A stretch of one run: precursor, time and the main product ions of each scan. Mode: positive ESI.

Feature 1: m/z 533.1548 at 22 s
strong (>30%): 191.0385 263.0580 272.0652 353.0912 362.0955
medium (5-30%): 182.0331 200.0442 251.0569 261.0282 279.0390 281.0697 321.0497 344.0850 363.0566 363.0959
weak (<5%): 161.0266 219.0179 242.0511 332.0832 354.0945 364.0970 381.0747

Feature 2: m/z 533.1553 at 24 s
strong (>30%): 191.0386 272.0656 353.0921 362.0959
medium (5-30%): 182.0324 200.0438 242.0511 261.0276 263.0600 279.0382 281.0706 321.0473 344.0853 363.1041
weak (<5%): 158.9977 193.0338 219.0207 282.0747 302.0740 322.0510 332.0867 381.0736

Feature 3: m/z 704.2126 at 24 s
strong (>30%): 365.1053
medium (5-30%): 163.0594 362.0961 366.1099
weak (<5%): 145.0491 272.0663 325.1120 353.0919 363.0981

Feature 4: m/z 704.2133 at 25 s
strong (>30%): 365.1052
medium (5-30%): 163.0596 362.0968 366.1087
weak (<5%): 145.0488 272.0663 281.0704 325.1129 353.0913 363.1003

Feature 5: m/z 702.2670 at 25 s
strong (>30%): 163.0596 362.0970
medium (5-30%): 145.0493 272.0640 281.0718 325.1135 353.0924 363.0999 365.1055
weak (<5%): 127.0402 164.0644 191.0388 200.0447 263.0590 321.0494 326.1164 343.1241 344.0826

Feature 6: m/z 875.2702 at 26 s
strong (>30%): 362.0969
medium (5-30%): 363.0981 533.1521
weak (<5%): 353.0901 533.6575

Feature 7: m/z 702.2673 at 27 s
strong (>30%): 163.0602 362.0963
medium (5-30%): 145.0488 272.0654 281.0699 325.1134 353.0935 365.1066
weak (<5%): 127.0403 164.0625 181.0717 200.0428 263.0581 321.0477 326.1178 343.1244 344.0903 363.0982

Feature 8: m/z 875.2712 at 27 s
strong (>30%): 362.0964
medium (5-30%): 363.0993 533.1526 533.6587
weak (<5%): 353.0905

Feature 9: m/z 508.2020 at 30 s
strong (>30%): 120.0801 166.0853
medium (5-30%): 121.0831 131.0464 149.0575 163.0603 365.1062
weak (<5%): 85.0332 91.0408 97.0282 103.0546 145.0497 167.0896 169.1017 305.0837 347.0959

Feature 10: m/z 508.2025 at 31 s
strong (>30%): 120.0800 166.0863
medium (5-30%): 103.0554 121.0836 145.0464 167.0886 365.1016
weak (<5%): 107.0479 120.9602 131.0507 149.0602 163.0618 166.1207 167.0627 185.0434 228.9788 255.0733 263.0689 272.9655 298.0610 345.0964 493.1590

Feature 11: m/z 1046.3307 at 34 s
strong (>30%): 362.0961 533.1527
medium (5-30%): 325.1173 343.1229 365.1058 533.6592 534.1531
weak (<5%): 163.0575 353.0920 363.1001

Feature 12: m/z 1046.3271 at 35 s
strong (>30%): 362.0961 533.1565
medium (5-30%): 163.0607 325.1152 343.1255 363.1021 365.1057 533.6553 534.1553
weak (<5%): 364.0963 534.6461 704.2137

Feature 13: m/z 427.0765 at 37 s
strong (>30%): 170.9957 261.0247 279.0377
medium (5-30%): 98.9751 124.9914 127.0375 160.0026 162.0239 165.0010 177.0038 185.0093 189.0073 191.0177 192.0414 203.0181 207.0179 213.0082 219.0177 237.0306 262.0331 297.0449 321.0510

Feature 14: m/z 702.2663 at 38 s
strong (>30%): 362.0970
medium (5-30%): 145.0482 163.0592 272.0671 281.0678 325.1126 353.0926 363.0989 365.1062
weak (<5%): 127.0363 263.0594 344.0870

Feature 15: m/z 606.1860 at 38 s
strong (>30%): 362.0980 435.1282
medium (5-30%): 174.0313 191.0355 200.0438 213.0033 223.0525 260.9742 263.0661 264.0687 269.0125 272.0822 276.1419 281.0674 329.0237 332.0814 353.0913 363.1042 365.1064 436.1146 436.1420 492.1191

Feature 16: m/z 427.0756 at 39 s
strong (>30%): 261.0289 279.0402
medium (5-30%): 158.9941 161.0253 164.9974 170.9959 177.0074 182.0320 183.0306 185.0140 187.0020 189.0075 191.0396 191.1654 195.0117 195.0236 201.0064 207.0277 219.0168 237.0306 321.0474 365.1024

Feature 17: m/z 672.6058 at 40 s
strong (>30%): 191.0348 272.0666 362.0960
medium (5-30%): 182.0313 200.0425 261.0314 263.0572 270.0013 276.9973 279.0352 281.0717 282.0746 321.0506 344.0886 345.0940 353.0904 354.1039 363.0615 363.0982 365.1055 569.4454 622.0281

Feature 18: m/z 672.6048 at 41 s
strong (>30%): 353.0898 362.0970
medium (5-30%): 161.0285 182.0275 191.0360 200.0441 237.0293 251.0659 253.0502 261.0295 263.0576 272.0690 281.0692 321.0462 323.0945 332.0878 333.0838 344.0898 363.1020 381.0828 483.1118 622.0351

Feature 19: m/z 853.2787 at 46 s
strong (>30%): 204.0882 511.1634
medium (5-30%): 138.0560 340.0403 365.1022 366.1361 508.1535 511.3196 512.1722 513.1725
weak (<5%): 187.0812 271.0452 273.0338 321.0543 367.1113 397.0465 400.0896 435.1251 452.9937 540.0674 549.0162 576.9581

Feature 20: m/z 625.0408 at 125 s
strong (>30%): 622.0292 623.0305
medium (5-30%): 477.9881 540.0066
weak (<5%): 393.9682 415.9742 455.9920 475.9934 541.0084 558.0184

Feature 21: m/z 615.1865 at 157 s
strong (>30%): 337.1046
medium (5-30%): 224.0273 301.0722 302.0747 323.0555 338.1054 343.0171 371.0657 454.5036 500.0883 534.9636
weak (<5%): 239.1067 243.0262 279.0916 339.1013 364.8966 465.0367 484.7048 508.4317 519.0877 540.0145 544.9939

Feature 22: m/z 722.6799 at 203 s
strong (>30%): 110.0721 116.0714 211.1430 240.1343 298.1770 313.1512 370.1691 371.2293 468.2833 581.3705 668.3961
medium (5-30%): 129.1056 181.1329 185.0904 187.1064 258.1491 309.1522 343.2339 353.2195 413.2216 555.3087 692.7253

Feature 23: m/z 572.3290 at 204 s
strong (>30%): 183.1490 252.1089 365.2022 448.2265
medium (5-30%): 110.0715 184.1519 205.1187 211.1424 212.1491 224.1140 282.1791 308.1924 334.1897 365.7063 377.2316 379.1735 379.2296 413.7335 414.2377 456.2782 478.2974 520.2756

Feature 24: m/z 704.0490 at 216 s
strong (>30%): 110.0717 211.1434 266.1255 379.2092 542.2731 644.0049
medium (5-30%): 169.1004 183.1488 205.1206 230.1097 267.1320 282.1775 308.1765 320.1620 361.2019 365.2110 380.2075 448.2352 514.2668 543.2671 543.2974 572.3403

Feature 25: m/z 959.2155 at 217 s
strong (>30%): 286.1761
medium (5-30%): 183.1475 189.1241 211.1431 212.1491 287.1792 858.8973
weak (<5%): 101.0710 102.0569 145.0971 169.1332 288.1800 385.2431 716.8090 728.0858 758.6494 801.8943 825.8648 826.3897 858.3981 858.5291 956.3058

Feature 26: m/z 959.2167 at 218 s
strong (>30%): 286.1769
medium (5-30%): 183.1484 189.1219 211.1433 212.1494 287.1775 385.2432 858.3995 858.9023
weak (<5%): 86.0948 143.1201 155.0809 184.1457 199.1060 288.1783 373.1820 483.4588 622.0269 680.3068 825.8810 858.6420 887.6756

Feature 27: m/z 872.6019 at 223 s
strong (>30%): 157.1332 286.1771
medium (5-30%): 138.0567 168.0658 171.0745 183.1469 184.1554 185.1247 186.0782 187.0775 211.1415 227.0663 244.0956 287.1765 310.2226 366.1296 373.3960 401.2372 428.2095 477.9678 625.7230 825.9173

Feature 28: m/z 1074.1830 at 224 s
strong (>30%): 286.1756
medium (5-30%): 183.1475 189.1256 211.1476 287.1811 288.1819 385.2385 644.0110 813.0156 902.4080 939.7578 940.1017 979.1301
weak (<5%): 212.1404 302.1657 556.3005 570.2060 868.7321 902.0740 940.4630 978.7856 979.4659

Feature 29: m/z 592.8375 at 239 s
strong (>30%): 120.0789 214.1319 226.1193 444.2362 582.3596
medium (5-30%): 115.0852 129.1026 167.0825 181.0985 217.1317 244.1679 245.1281 250.1189 268.1368 296.1720 311.2142 313.1947 341.1476 357.2478 438.3087 507.2249 574.8424

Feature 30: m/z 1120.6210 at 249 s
strong (>30%): 197.1250 199.1803 227.1751 243.1078 280.1651 298.1749 341.2189 372.1489 426.2338 485.2335 572.3287 598.3170 729.4022 784.9422 785.4415 824.4831 862.4771 863.4858 895.9962 896.4933 933.5180 1120.6167

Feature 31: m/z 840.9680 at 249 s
strong (>30%): 110.0715 136.0746 169.1328 183.1468 199.1792 205.1178 211.1442 227.1750 230.1145 243.1076 252.1095 280.1647 282.1783 298.1750 365.2041 372.1501 426.2367 448.2253 598.3212 711.4023 729.4045 757.9205

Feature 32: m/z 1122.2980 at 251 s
strong (>30%): 199.1796 227.1751 230.1106 252.1158 280.1679 298.1761 408.2233 426.2349 469.2731 485.2360 572.3345 572.8312 598.3135 784.9371 785.4421 814.4669 814.9560 862.4847 864.4655 896.4886 897.0002 1120.6322

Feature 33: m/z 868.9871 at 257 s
strong (>30%): 169.1343 183.1488 197.1290 199.1792 205.1183 211.1446 227.1749 252.1105 280.1645 298.1776 365.2071 426.2355 448.2297 464.2248 572.3264 711.4018 729.4006 862.4769
medium (5-30%): 136.0750 230.1133 282.1802 519.2657

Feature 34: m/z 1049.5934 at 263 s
strong (>30%): 110.0697 169.1331 183.1483 197.1277 205.1190 211.1437 230.1130 280.1647 282.1819 298.1758 415.2562 418.2618 426.2337 448.2266 474.8005 572.3232 572.8330 717.4205 729.4102 784.9427 862.4788 863.4732

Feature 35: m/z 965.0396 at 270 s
strong (>30%): 226.1194 268.1660 340.1595 410.2381 453.2453 566.3322 713.3958
medium (5-30%): 169.0954 197.1275 211.1437 240.1704 339.2343 367.2390 425.2509 480.3157 523.3209 671.4022 751.9337 776.4655 801.4652 826.4852 827.4913

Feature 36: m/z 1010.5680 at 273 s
strong (>30%): 169.1328 183.1468 197.1285 205.1183 211.1434 230.1122 268.1642 280.1644 298.1772 325.1869 396.2244 426.2324 509.3069 572.3284 572.8260 622.3936 729.4019 740.3712 862.4776
medium (5-30%): 143.1189 448.2299 863.4807

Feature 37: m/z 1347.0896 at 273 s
strong (>30%): 268.1673 325.1877 396.2264 509.3067 566.3398 622.3912 862.4755 905.5800 1290.0542 1347.0973
medium (5-30%): 197.1307 326.1915 415.2593 467.2561 510.3057 580.3423 679.4111 693.4246 792.4998 1143.6453 1212.1444 1290.3844

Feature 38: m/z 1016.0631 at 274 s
strong (>30%): 110.0714 169.1317 197.1282 198.1273 205.1175 211.1419 325.1879 365.2073 396.2231 426.2365 509.3099 566.3274 572.8329 679.4125 729.3978 862.4875 939.5355 973.2920 973.5378
medium (5-30%): 143.1169 252.1080 282.1782

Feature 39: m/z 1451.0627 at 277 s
strong (>30%): 277.1903 305.1852 515.3199 1437.0538 1437.3142 1437.5525 1437.8046
medium (5-30%): 164.1074 200.1289 211.1467 226.1194 306.1887 341.2043 402.2356 453.2444 516.3248 552.3136 762.4428 862.4816 1438.0668 1438.3071 1438.5782

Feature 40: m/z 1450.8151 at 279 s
strong (>30%): 277.1908 305.1847 515.3175 1437.0461 1437.2965 1437.5674 1437.7968
medium (5-30%): 164.1055 211.1442 278.1875 306.1917 453.2490 516.3221 552.3248 862.4828 940.0329 1144.6553 1329.0254 1436.8512 1437.6637 1438.0594 1438.2966

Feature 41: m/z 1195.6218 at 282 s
strong (>30%): 183.1504 211.1427 226.1169 268.1650 340.1599 410.2381 437.2224 453.2405 473.2429 566.3297 578.3017 671.4028 1135.6061 1136.1116
medium (5-30%): 318.1461 465.2119 567.3289 636.3035 889.5334 925.4980 1038.0400 1136.6115

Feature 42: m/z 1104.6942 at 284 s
strong (>30%): 169.0965 183.1480 226.1184 268.1630 367.2317 410.2412 473.2403 1071.5662 1072.0695
medium (5-30%): 211.1443 245.1278 282.1809 324.2305 339.2013 437.2155 453.2439 465.2144 480.3125 523.3226 578.3043 974.0018 1072.5552

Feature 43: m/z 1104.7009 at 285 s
strong (>30%): 169.0964 183.1479 198.1243 211.1433 217.1334 226.1176 268.1672 282.1839 318.1456 340.1651 367.2341 410.2380 437.2206 453.2465 473.2415 480.3163 566.3303 776.4622 973.9955 1071.5612 1072.0645 1072.5576

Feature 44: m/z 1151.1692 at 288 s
strong (>30%): 169.0965 183.1493 211.1426 226.1197 245.1283 261.1216 268.1677 340.1687 344.1959 367.2342 410.2422 453.2452 473.2405 578.3096 584.3037 584.8090 682.3635 889.5516
medium (5-30%): 465.2086 566.3268 683.3691 1143.6199

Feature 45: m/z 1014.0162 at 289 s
strong (>30%): 183.1483 211.1438 226.1180 323.1698
medium (5-30%): 115.0873 198.1258 199.1800 227.1753 230.1144 233.1257 325.1852 327.1654 354.1775 355.2329 436.2555 453.2431 473.7683 511.2883 572.8324 598.3009 624.3627 697.3734

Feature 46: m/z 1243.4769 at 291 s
strong (>30%): 169.0979 183.1486 211.1451 226.1183 244.1652 268.1663 318.1422 340.1643 367.2347 410.2340 437.2188 453.2496 465.2153 566.3296 578.3004 584.3090 584.8112 682.3627 776.4639 777.4738 1127.1971 1167.6073

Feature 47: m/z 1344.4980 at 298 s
strong (>30%): 183.1482 211.1446 226.1178 323.1736 340.1589 367.2337 410.2361 436.2497 473.2428
medium (5-30%): 126.0535 184.1520 186.0754 198.1218 217.1316 268.1629 425.2502 453.2451 465.2177 523.3216 598.2996 889.5449 1053.9341

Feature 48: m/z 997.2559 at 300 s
strong (>30%): 183.1489 211.1440 226.1184
medium (5-30%): 110.0703 115.0855 197.1288 198.1220 217.1345 227.1206 309.1550 323.1704 325.1865 327.1662 339.2035 354.1777 436.2556 453.2457 511.2878 598.3027 624.3690 697.3666 862.4688

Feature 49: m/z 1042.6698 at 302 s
strong (>30%): 183.1480 211.1429 226.1180 323.1703 436.2532
medium (5-30%): 101.0693 115.0861 136.0751 198.1233 204.0891 252.1108 260.1068 309.1553 324.2232 327.1649 339.2044 354.1757 453.2426 470.2486 507.2226 511.2916 624.3712

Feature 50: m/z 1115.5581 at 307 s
strong (>30%): 183.1487 211.1428 226.1190 323.1701 453.2466 624.3674
medium (5-30%): 129.1005 197.1259 242.1478 257.1241 268.1634 282.1772 339.2073 354.1769 388.1594 399.2239 410.2368 422.2409 426.2437 436.2581 511.2766 598.3262

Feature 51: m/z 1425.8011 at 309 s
strong (>30%): 183.1456 211.1441 226.1206 327.1744 436.2526 470.2416 598.3010 624.3651
medium (5-30%): 136.0771 198.1248 217.1325 323.1751 324.1704 408.2604 437.2528 440.2498 511.2954 1059.6104 1417.0095 1417.0771 1417.3557 1422.4778

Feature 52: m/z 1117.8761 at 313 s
strong (>30%): 183.1475 226.1174
medium (5-30%): 211.1425 228.1377 268.1649 282.1785 318.1465 323.1714 327.1630 340.1789 354.1788 367.2367 410.2383 422.2323 436.2535 453.2417 473.2399 480.3240 624.3699 862.4702 889.5463 1059.6346

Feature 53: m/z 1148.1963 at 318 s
strong (>30%): 183.1491 211.1454 226.1183 436.2543
medium (5-30%): 110.0737 169.0961 169.1328 197.1297 198.1243 231.1190 260.1087 282.1794 323.1686 354.1828 410.2371 453.2484 507.2283 511.2936 598.2982 624.3755 862.4753 1143.6567

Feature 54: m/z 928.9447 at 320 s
strong (>30%): 183.1480 197.1245 198.1232 211.1441 226.1178
medium (5-30%): 101.0723 120.0791 209.0893 226.1499 227.1227 257.1306 268.1647 282.1836 323.1689 422.2393 436.2489 453.2493 511.2782 527.3193 578.3166 624.3735 697.3727

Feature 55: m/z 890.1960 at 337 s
strong (>30%): 269.1715 644.0123
medium (5-30%): 120.0772 183.1649 211.1395 217.1339 226.1161 251.1202 270.1724 295.0503 301.1680 327.1665 355.1775 391.0872 408.2643 451.2674 473.2218 581.1743 593.0915 645.0066 843.4342 873.5185

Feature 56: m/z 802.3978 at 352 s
strong (>30%): 220.0382 337.2737
medium (5-30%): 152.0688 184.0720 188.0882 221.0334 245.2291 268.0577 286.0644 338.2776 438.2003 466.1402 493.2998 556.2969 557.3018 586.3073 596.9058 604.3189
weak (<5%): 321.0857 358.9493 453.1603 481.3052

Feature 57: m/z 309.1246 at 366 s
strong (>30%): 229.1128 247.1207 265.1323
medium (5-30%): 128.9853 168.9890 171.0139 179.0525 211.1008 218.8658 225.0568 241.0534 243.0634 245.0892 248.1254 261.0789 263.0957 265.1736 266.1364 269.1205 281.1070 282.1046 283.1401

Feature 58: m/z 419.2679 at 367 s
strong (>30%): 247.1217 265.1319
medium (5-30%): 211.0993 229.1104 248.1239 266.1348 283.1414
weak (<5%): 267.1366 419.2677

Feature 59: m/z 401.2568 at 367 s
strong (>30%): 247.1225 265.1321
medium (5-30%): 211.0992 229.1124 248.1235 266.1359 283.1411
weak (<5%): 212.1021 230.1129 247.0818 249.1534 284.1448

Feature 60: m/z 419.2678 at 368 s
strong (>30%): 247.1216 265.1320
medium (5-30%): 211.0999 229.1094 266.1351 283.1426
weak (<5%): 230.1155 248.1244 419.2698

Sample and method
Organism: Homo sapiens
MS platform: maXis
Method: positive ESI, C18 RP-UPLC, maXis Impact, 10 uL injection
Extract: methanol-water (4:1)
Material: breast milk
Clinical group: healthy
